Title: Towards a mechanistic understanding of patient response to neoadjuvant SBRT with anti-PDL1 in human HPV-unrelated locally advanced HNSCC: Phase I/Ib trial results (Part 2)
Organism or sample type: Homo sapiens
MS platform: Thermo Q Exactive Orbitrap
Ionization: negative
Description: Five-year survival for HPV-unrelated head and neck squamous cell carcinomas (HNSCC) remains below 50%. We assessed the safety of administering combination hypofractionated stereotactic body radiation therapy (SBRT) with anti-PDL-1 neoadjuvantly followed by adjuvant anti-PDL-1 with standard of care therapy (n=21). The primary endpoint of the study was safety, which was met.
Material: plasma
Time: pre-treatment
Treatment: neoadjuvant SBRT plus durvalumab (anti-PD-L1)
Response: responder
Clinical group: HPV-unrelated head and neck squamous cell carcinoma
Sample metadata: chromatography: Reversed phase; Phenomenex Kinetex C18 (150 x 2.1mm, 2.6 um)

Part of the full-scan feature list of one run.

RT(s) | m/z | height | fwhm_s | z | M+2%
150 | 200.045 | 2.0e4 | 5 | - | -
150 | 134.893 | 1.3e5 | 2 | - | -
150 | 519.390 | 9.5e4 | 5 | - | -
150 | 830.592 | 7.0e4 | 4 | 1 | -
150 | 279.111 | 3.3e4 | 5 | - | -
150 | 247.073 | 3.1e4 | 17 | - | -
150 | 278.116 | 3.0e4 | 12 | - | -
150 | 226.061 | 2.8e4 | 11 | - | -
150 | 176.093 | 2.8e4 | 8 | - | -
150 | 278.080 | 2.7e4 | 4 | - | -
150 | 188.045 | 2.7e4 | 16 | - | -
150 | 148.070 | 2.6e4 | 11 | - | -
150 | 181.035 | 2.6e4 | 6 | - | -
150 | 533.406 | 2.4e4 | 8 | - | -
150 | 198.061 | 2.4e4 | 3 | - | -
150 | 174.049 | 2.9e4 | 7 | - | -
150 | 214.048 | 2.4e4 | 3 | - | -
150 | 112.014 | 2.2e4 | 4 | - | -
151 | 255.063 | 2.6e4 | 9 | - | -
151 | 150.049 | 2.1e4 | 3 | - | -
151 | 213.185 | 1.0e5 | 2 | - | -
151 | 211.050 | 3.1e4 | 5 | - | -
151 | 268.059 | 2.5e4 | 3 | - | -
151 | 236.057 | 2.4e4 | 9 | - | -
151 | 170.071 | 2.4e4 | 10 | - | -
153 | 198.061 | 1.6e4 | 2 | - | -
153 | 297.243 | 2.8e4 | 4 | - | -
153 | 203.093 | 2.2e4 | 8 | - | -
153 | 249.064 | 2.0e4 | 4 | - | -
153 | 166.061 | 1.9e4 | 4 | - | -
154 | 154.027 | 1.0e5 | 4 | - | -
154 | 127.016 | 3.0e4 | 8 | - | -
154 | 168.019 | 2.7e4 | 9 | - | -
154 | 100.022 | 2.4e4 | 12 | - | -
154 | 215.057 | 2.4e4 | 4 | - | -
154 | 186.053 | 2.2e4 | 3 | - | -
154 | 114.018 | 2.0e4 | 7 | - | -
154 | 139.050 | 1.8e4 | 4 | - | -
155 | 191.020 | 2.5e4 | 9 | - | -
155 | 253.048 | 1.8e4 | 2 | - | -
155 | 198.065 | 1.7e4 | 5 | - | -
155 | 110.023 | 2.4e4 | 11 | - | -
155 | 268.095 | 2.1e4 | 6 | - | -
156 | 299.259 | 4.5e4 | 2 | - | -
156 | 172.070 | 3.2e4 | 6 | - | -
157 | 154.027 | 8.8e4 | 3 | - | -
157 | 164.082 | 2.5e4 | 8 | - | -
157 | 91.005 | 2.0e4 | 4 | - | -
157 | 125.009 | 2.0e4 | 4 | - | -
157 | 277.096 | 1.9e4 | 4 | - | -
157 | 198.061 | 1.8e4 | 4 | - | -
160 | 831.596 | 2.7e4 | 8 | - | -
160 | 533.406 | 2.4e4 | 5 | - | -
160 | 150.049 | 2.1e4 | 8 | - | -
160 | 154.027 | 1.1e5 | 6 | - | -
160 | 114.008 | 7.8e4 | 3 | - | -
160 | 557.497 | 5.9e4 | 1 | - | -
160 | 179.023 | 3.6e4 | 12 | - | -
160 | 195.054 | 2.7e4 | 9 | - | -
160 | 255.063 | 2.6e4 | 5 | - | -
160 | 181.015 | 2.5e4 | 3 | - | -
160 | 209.046 | 2.4e4 | 5 | - | -
160 | 186.030 | 2.3e4 | 9 | - | -
160 | 150.041 | 2.2e4 | 5 | - | -
160 | 256.059 | 2.2e4 | 6 | - | -
160 | 164.009 | 2.1e4 | 3 | - | -
160 | 226.061 | 2.1e4 | 6 | - | -
160 | 275.080 | 2.1e4 | 6 | - | -
160 | 268.059 | 1.9e4 | 11 | - | -
160 | 249.064 | 1.8e4 | 3 | - | -
160 | 193.039 | 1.7e4 | 3 | - | -
160 | 279.075 | 1.7e4 | 4 | - | -
161 | 211.049 | 2.4e4 | 10 | - | -
161 | 329.249 | 1.5e5 | 2 | - | -
161 | 887.557 | 3.5e4 | 6 | - | -
161 | 279.111 | 2.8e4 | 6 | - | -
161 | 176.093 | 2.3e4 | 8 | - | -
161 | 148.070 | 2.2e4 | 6 | - | -
161 | 185.070 | 2.2e4 | 13 | - | -
161 | 84.020 | 2.1e4 | 4 | - | -
161 | 228.064 | 1.7e4 | 4 | - | -
163 | 885.550 | 2.0e5 | 6 | 1 | -
163 | 583.513 | 1.2e5 | 2 | - | -
163 | 299.223 | 8.3e4 | 1 | - | -
163 | 104.000 | 2.8e4 | 6 | - | -
163 | 198.061 | 2.2e4 | 3 | - | -
163 | 443.242 | 2.1e4 | 5 | - | -
164 | 114.008 | 8.3e4 | 9 | - | -
165 | 174.049 | 2.9e4 | 6 | - | -
165 | 209.046 | 1.9e4 | 5 | - | -
165 | 196.038 | 1.8e4 | 6 | - | -
165 | 260.069 | 1.8e4 | 3 | - | -
165 | 125.009 | 2.0e4 | 4 | - | -
165 | 194.021 | 1.9e4 | 5 | - | -
165 | 175.049 | 1.6e4 | 3 | - | -
166 | 609.528 | 1.7e5 | 2 | 1 | -
166 | 375.221 | 1.3e5 | 2 | - | -
166 | 315.209 | 9.2e4 | 2 | - | -
166 | 261.064 | 1.9e4 | 4 | - | -
167 | 193.039 | 1.9e4 | 6 | - | -
167 | 186.030 | 1.9e4 | 3 | - | -
167 | 124.027 | 1.8e4 | 4 | - | -
167 | 182.034 | 1.8e4 | 3 | - | -
167 | 445.332 | 1.5e5 | 2 | - | -
167 | 136.890 | 8.3e4 | 2 | - | -
167 | 164.082 | 2.5e4 | 8 | - | -
167 | 176.093 | 2.3e4 | 5 | - | -
167 | 110.043 | 2.1e4 | 5 | - | -
167 | 276.100 | 1.9e4 | 3 | - | -
167 | 122.071 | 1.9e4 | 4 | - | -
167 | 228.100 | 1.9e4 | 2 | - | -
168 | 241.217 | 8.5e4 | 2 | - | -
168 | 230.104 | 2.4e4 | 5 | - | -
168 | 150.041 | 2.1e4 | 2 | - | -
169 | 112.984 | 2.8e4 | 9 | - | -
169 | 831.595 | 2.3e4 | 6 | - | -
169 | 87.007 | 1.5e4 | 5 | - | -
169 | 214.048 | 1.5e4 | 2 | - | -
169 | 154.027 | 8.1e4 | 2 | - | -
170 | 568.772 | 1.7e4 | 3 | - | -
171 | 445.332 | 6.5e4 | 2 | - | -
171 | 199.081 | 2.1e4 | 5 | - | -
171 | 162.053 | 2.0e4 | 11 | - | -
171 | 114.008 | 7.1e4 | 3 | - | -
171 | 277.096 | 1.7e4 | 2 | - | -
172 | 305.249 | 8.8e4 | 2 | - | -
172 | 367.261 | 4.1e4 | 18 | - | -
172 | 172.070 | 3.6e4 | 8 | - | -
172 | 365.265 | 1.3e5 | 20 | - | -
172 | 804.576 | 7.5e4 | 15 | - | -
172 | 311.169 | 3.1e4 | 10 | - | -
172 | 151.014 | 2.7e4 | 6 | - | -
172 | 145.022 | 2.5e4 | 5 | - | -
172 | 104.000 | 2.3e4 | 8 | - | -
173 | 215.104 | 3.1e4 | 10 | - | -
173 | 279.075 | 2.1e4 | 3 | - | -
173 | 182.034 | 1.9e4 | 5 | - | -
174 | 238.073 | 2.0e4 | 4 | - | -
174 | 805.579 | 4.1e4 | 12 | - | -
174 | 861.550 | 3.2e4 | 4 | - | -
174 | 166.061 | 2.7e4 | 12 | - | -
174 | 533.406 | 2.6e4 | 9 | - | -
174 | 236.057 | 2.6e4 | 4 | - | -
174 | 137.993 | 2.5e4 | 2 | - | -
174 | 189.088 | 2.5e4 | 3 | - | -
174 | 173.070 | 2.3e4 | 3 | - | -
174 | 253.121 | 2.2e4 | 4 | - | -
174 | 228.064 | 2.6e4 | 8 | - | -
174 | 192.015 | 2.5e4 | 20 | - | -
174 | 112.014 | 2.4e4 | 6 | - | -
174 | 186.030 | 2.3e4 | 5 | - | -
174 | 226.061 | 2.3e4 | 9 | - | -
175 | 174.049 | 3.2e4 | 3 | - | -
175 | 94.028 | 2.9e4 | 15 | - | -
175 | 114.018 | 2.4e4 | 15 | - | -
175 | 253.048 | 2.2e4 | 4 | - | -
176 | 154.027 | 1.3e5 | 6 | - | -
176 | 114.008 | 1.2e5 | 3 | - | -
176 | 175.037 | 2.3e4 | 4 | - | -
176 | 830.592 | 5.1e4 | 15 | - | -
177 | 174.066 | 4.3e4 | 15 | - | -
177 | 377.289 | 3.9e4 | 9 | - | -
177 | 520.393 | 3.9e4 | 16 | - | -
177 | 127.014 | 3.5e4 | 9 | - | -
177 | 278.079 | 3.1e4 | 4 | - | -
177 | 168.056 | 2.7e4 | 4 | - | -
178 | 114.008 | 1.0e5 | 3 | - | -
178 | 331.264 | 8.2e4 | 2 | - | -
178 | 203.068 | 3.7e4 | 5 | - | -
178 | 191.093 | 3.1e4 | 20 | - | -
178 | 291.111 | 3.0e4 | 9 | - | -
178 | 96.031 | 2.9e4 | 10 | - | -
178 | 178.049 | 2.8e4 | 5 | - | -
178 | 265.096 | 2.8e4 | 6 | - | -
178 | 172.014 | 2.5e4 | 6 | - | -
178 | 127.016 | 4.0e4 | 12 | - | -
178 | 168.019 | 3.8e4 | 15 | - | -
178 | 189.060 | 3.5e4 | 14 | - | -
178 | 191.020 | 3.4e4 | 14 | - | -
178 | 325.184 | 3.2e4 | 9 | - | -
178 | 377.300 | 3.1e4 | 3 | - | -
178 | 173.022 | 2.5e4 | 4 | - | -
178 | 154.027 | 1.7e5 | 6 | - | -
178 | 239.032 | 2.3e4 | 4 | - | -
179 | 175.049 | 2.9e4 | 6 | - | -
180 | 122.054 | 3.2e4 | 14 | - | -
180 | 194.021 | 2.9e4 | 3 | - | -
180 | 221.046 | 2.2e4 | 3 | - | -
181 | 275.080 | 3.7e4 | 7 | - | -
181 | 232.037 | 3.4e4 | 12 | - | -
181 | 277.096 | 3.4e4 | 9 | - | -
181 | 228.064 | 3.2e4 | 5 | - | -
181 | 279.075 | 3.1e4 | 3 | - | -
181 | 175.037 | 2.6e4 | 5 | - | -
181 | 254.043 | 2.6e4 | 3 | - | -
181 | 157.027 | 4.0e4 | 14 | - | -
181 | 209.046 | 3.3e4 | 4 | - | -
181 | 237.064 | 3.2e4 | 4 | - | -
181 | 236.032 | 3.2e4 | 4 | - | -
181 | 112.984 | 2.8e4 | 8 | - | -
